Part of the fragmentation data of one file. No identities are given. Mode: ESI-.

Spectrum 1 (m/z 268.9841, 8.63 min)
m/z;intensidade
218.986;1.000
268.984;0.969
135.971;0.485

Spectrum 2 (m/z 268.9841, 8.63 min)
m/z;intensidade
268.985;1.000
248.978;0.069
108.991;0.035
68.995;0.027

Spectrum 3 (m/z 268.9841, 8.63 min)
m/z;intensidade
268.984;1.000
248.977;0.056
68.995;0.036
108.990;0.032

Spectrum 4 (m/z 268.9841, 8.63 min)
m/z;intensidade
268.984;1.000
248.977;0.062
108.991;0.034

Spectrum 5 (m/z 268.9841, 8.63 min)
m/z;intensidade
268.984;1.000
248.977;0.051
183.934;0.042

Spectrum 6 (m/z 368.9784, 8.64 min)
m/z;intensidade
368.979;1.000
348.972;0.068
192.989;0.059
168.989;0.051
282.981;0.049
118.993;0.042
304.982;0.033
108.991;0.032
202.994;0.031

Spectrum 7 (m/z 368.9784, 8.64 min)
m/z;intensidade
368.979;1.000
348.972;0.064
192.989;0.057
282.981;0.054
108.991;0.035
168.989;0.034
202.994;0.031
304.982;0.030
118.993;0.028

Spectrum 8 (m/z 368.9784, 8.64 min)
m/z;intensidade
368.978;1.000
348.973;0.064
192.989;0.053
282.981;0.052
108.991;0.038
168.989;0.038

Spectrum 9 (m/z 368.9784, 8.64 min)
m/z;intensidade
368.979;1.000
348.973;0.070
192.989;0.061
282.981;0.053
168.989;0.046
118.992;0.046

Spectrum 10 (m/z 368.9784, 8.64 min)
m/z;intensidade
368.979;1.000
348.973;0.067
192.989;0.057
282.981;0.048
108.991;0.034
168.989;0.033
304.982;0.032
118.992;0.028
202.993;0.027

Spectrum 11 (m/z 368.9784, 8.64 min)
m/z;intensidade
368.979;1.000
348.972;0.067
192.989;0.063
282.981;0.054
168.989;0.050
118.993;0.044
202.994;0.037
108.991;0.036
304.982;0.031

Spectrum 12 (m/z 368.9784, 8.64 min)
m/z;intensidade
368.978;1.000
348.972;0.063
192.989;0.062
282.981;0.052
168.989;0.047
118.992;0.042

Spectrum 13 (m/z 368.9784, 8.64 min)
m/z;intensidade
368.979;1.000
348.973;0.070
192.989;0.056
282.981;0.054

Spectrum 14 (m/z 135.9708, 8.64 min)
m/z;intensidade
135.971;1.000

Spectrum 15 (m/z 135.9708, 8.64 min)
m/z;intensidade
135.971;1.000
99.926;0.156
80.965;0.120
89.926;0.075

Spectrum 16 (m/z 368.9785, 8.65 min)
m/z;intensidade
368.979;1.000
348.972;0.065
192.989;0.062
282.981;0.054
168.989;0.044
118.992;0.039
108.991;0.035
202.993;0.034
304.982;0.034

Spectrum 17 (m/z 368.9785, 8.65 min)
m/z;intensidade
368.979;1.000
348.973;0.065
192.989;0.062
282.981;0.053
108.991;0.036
168.989;0.036
304.983;0.029
118.993;0.029
202.994;0.029

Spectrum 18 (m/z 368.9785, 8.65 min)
m/z;intensidade
368.979;1.000
348.973;0.074
192.989;0.055
282.981;0.055

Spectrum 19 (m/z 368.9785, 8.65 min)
m/z;intensidade
368.979;1.000
348.973;0.066
192.989;0.062
282.981;0.056
168.990;0.055
118.993;0.046

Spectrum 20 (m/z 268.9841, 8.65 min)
m/z;intensidade
268.985;1.000
248.978;0.059
108.991;0.032
68.995;0.032

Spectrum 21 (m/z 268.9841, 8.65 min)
m/z;intensidade
268.985;1.000
248.978;0.065
108.991;0.037
68.995;0.027

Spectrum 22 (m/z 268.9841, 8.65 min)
m/z;intensidade
268.984;1.000
248.977;0.053
183.934;0.035

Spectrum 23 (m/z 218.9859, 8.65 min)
m/z;intensidade
218.986;1.000
135.971;0.469

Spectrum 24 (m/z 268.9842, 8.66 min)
m/z;intensidade
268.985;1.000
248.978;0.062
108.991;0.034
68.995;0.028
182.987;0.017

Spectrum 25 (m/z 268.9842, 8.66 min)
m/z;intensidade
268.985;1.000
248.978;0.053
68.995;0.035
108.991;0.029

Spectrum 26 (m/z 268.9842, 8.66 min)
m/z;intensidade
268.985;1.000
248.977;0.056

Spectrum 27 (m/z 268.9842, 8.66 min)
m/z;intensidade
268.984;1.000
248.977;0.056
183.934;0.034

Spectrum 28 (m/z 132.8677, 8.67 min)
m/z;intensidade
132.868;1.000

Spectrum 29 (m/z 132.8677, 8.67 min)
m/z;intensidade
115.921;1.000
132.868;0.225

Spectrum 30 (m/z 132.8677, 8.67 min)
m/z;intensidade
115.920;1.000
132.868;0.486

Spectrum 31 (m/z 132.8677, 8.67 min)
m/z;intensidade
115.921;1.000
132.868;0.607

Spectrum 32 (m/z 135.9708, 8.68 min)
m/z;intensidade
135.971;1.000
99.926;0.159
80.965;0.127

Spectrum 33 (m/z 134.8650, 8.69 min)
m/z;intensidade
134.865;1.000

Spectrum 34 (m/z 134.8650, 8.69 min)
m/z;intensidade
134.866;1.000
99.926;0.158
117.919;0.055

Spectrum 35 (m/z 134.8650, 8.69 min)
m/z;intensidade
134.866;1.000
99.926;0.132
117.918;0.045

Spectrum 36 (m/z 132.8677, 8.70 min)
m/z;intensidade
115.921;1.000
132.868;0.219

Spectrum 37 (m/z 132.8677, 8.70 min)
m/z;intensidade
115.921;1.000
132.868;0.501

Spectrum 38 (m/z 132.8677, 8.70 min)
m/z;intensidade
115.921;1.000
132.868;0.581

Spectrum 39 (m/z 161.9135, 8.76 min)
m/z;intensidade
115.921;1.000
161.914;0.259
61.988;0.052
157.863;0.042
100.926;0.032

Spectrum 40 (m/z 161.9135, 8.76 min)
m/z;intensidade
115.921;1.000
161.914;0.272
61.988;0.068
157.863;0.049

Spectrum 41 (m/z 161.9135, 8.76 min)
m/z;intensidade
115.921;1.000
161.914;0.278
100.926;0.069
157.863;0.058
61.988;0.050

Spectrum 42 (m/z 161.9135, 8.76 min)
m/z;intensidade
115.921;1.000
161.914;0.267
61.988;0.057
157.863;0.048

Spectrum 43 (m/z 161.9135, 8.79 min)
m/z;intensidade
115.921;1.000
161.914;0.272
61.988;0.057
157.863;0.045
100.926;0.022

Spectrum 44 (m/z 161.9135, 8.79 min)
m/z;intensidade
115.921;1.000
161.914;0.278
100.926;0.053
157.863;0.047
61.988;0.044

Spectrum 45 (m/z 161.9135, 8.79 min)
m/z;intensidade
115.920;1.000
161.913;0.264
61.988;0.065
157.863;0.052

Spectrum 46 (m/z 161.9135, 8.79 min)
m/z;intensidade
115.921;1.000
161.913;0.270
157.863;0.052
61.988;0.048

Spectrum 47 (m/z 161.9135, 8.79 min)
m/z;intensidade
115.921;1.000
161.914;0.265

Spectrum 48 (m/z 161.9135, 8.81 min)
m/z;intensidade
161.913;1.000
160.918;0.495

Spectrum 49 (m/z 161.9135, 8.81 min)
m/z;intensidade
115.920;1.000
161.913;0.277
61.988;0.056
157.863;0.040
100.926;0.031

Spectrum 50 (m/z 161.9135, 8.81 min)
m/z;intensidade
115.921;1.000
161.914;0.266
61.988;0.069
157.863;0.054

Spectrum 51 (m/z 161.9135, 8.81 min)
m/z;intensidade
115.920;1.000
161.913;0.276
157.863;0.057
61.988;0.056

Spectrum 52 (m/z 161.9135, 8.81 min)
m/z;intensidade
115.920;1.000
161.913;0.259
100.926;0.084
157.863;0.068
61.988;0.056

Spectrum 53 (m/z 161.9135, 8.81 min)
m/z;intensidade
115.921;1.000
161.914;0.257
157.863;0.049
61.988;0.043

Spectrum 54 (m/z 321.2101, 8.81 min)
m/z;intensidade
321.210;1.000

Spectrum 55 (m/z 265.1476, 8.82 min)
m/z;intensidade
265.148;1.000
96.960;0.241

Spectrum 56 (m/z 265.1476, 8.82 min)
m/z;intensidade
229.901;1.000
200.859;0.745
265.148;0.231
201.859;0.135
230.901;0.095
226.909;0.092
198.864;0.087
228.905;0.045
227.906;0.041
202.857;0.038

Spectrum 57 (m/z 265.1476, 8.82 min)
m/z;intensidade
265.148;1.000
96.960;0.249

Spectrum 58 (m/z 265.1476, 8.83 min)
m/z;intensidade
265.148;1.000
96.960;0.251

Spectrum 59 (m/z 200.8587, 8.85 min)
m/z;intensidade
200.859;1.000
198.864;0.093

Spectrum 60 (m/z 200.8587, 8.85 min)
m/z;intensidade
200.859;1.000
99.926;0.345
180.990;0.073

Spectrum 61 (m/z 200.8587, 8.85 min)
m/z;intensidade
200.859;1.000
99.926;0.335
116.921;0.100
180.990;0.079

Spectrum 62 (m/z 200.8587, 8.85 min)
m/z;intensidade
200.859;1.000
99.926;0.351
116.921;0.094
180.990;0.070

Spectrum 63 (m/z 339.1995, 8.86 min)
m/z;intensidade
312.836;1.000
200.859;0.420
339.199;0.418
328.831;0.238
313.836;0.231
310.842;0.109
201.859;0.095
329.831;0.050
314.833;0.047
198.864;0.039
326.836;0.030
202.857;0.021

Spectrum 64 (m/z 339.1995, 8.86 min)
m/z;intensidade
339.200;1.000
183.012;0.025
146.966;0.012

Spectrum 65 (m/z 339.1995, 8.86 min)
m/z;intensidade
339.200;1.000
183.012;0.023

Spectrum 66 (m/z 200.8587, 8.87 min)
m/z;intensidade
200.859;1.000
99.926;0.348
116.921;0.085
180.991;0.070

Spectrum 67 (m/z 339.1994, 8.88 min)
m/z;intensidade
339.200;1.000
183.012;0.025

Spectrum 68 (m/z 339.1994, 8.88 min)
m/z;intensidade
339.200;1.000
183.012;0.028
146.966;0.024

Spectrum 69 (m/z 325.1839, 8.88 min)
m/z;intensidade
325.184;1.000
304.983;0.167

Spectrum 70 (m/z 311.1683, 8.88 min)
m/z;intensidade
115.921;1.000
116.928;0.393
144.923;0.260
99.926;0.160
134.895;0.142
100.934;0.127
116.921;0.116
183.934;0.072
113.926;0.054
146.966;0.048
112.986;0.047
117.929;0.045
136.892;0.044
132.923;0.043
145.923;0.030
117.919;0.029
229.901;0.026
200.859;0.021

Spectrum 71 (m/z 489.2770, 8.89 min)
m/z;intensidade
283.110;1.000
489.277;0.442

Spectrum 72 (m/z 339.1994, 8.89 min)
m/z;intensidade
339.200;1.000
183.012;0.022

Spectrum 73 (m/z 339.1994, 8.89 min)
m/z;intensidade
339.200;1.000
146.966;0.030
183.012;0.028

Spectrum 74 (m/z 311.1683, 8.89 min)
m/z;intensidade
311.169;1.000
115.921;0.053
113.926;0.050
144.923;0.049
142.929;0.048
198.864;0.026
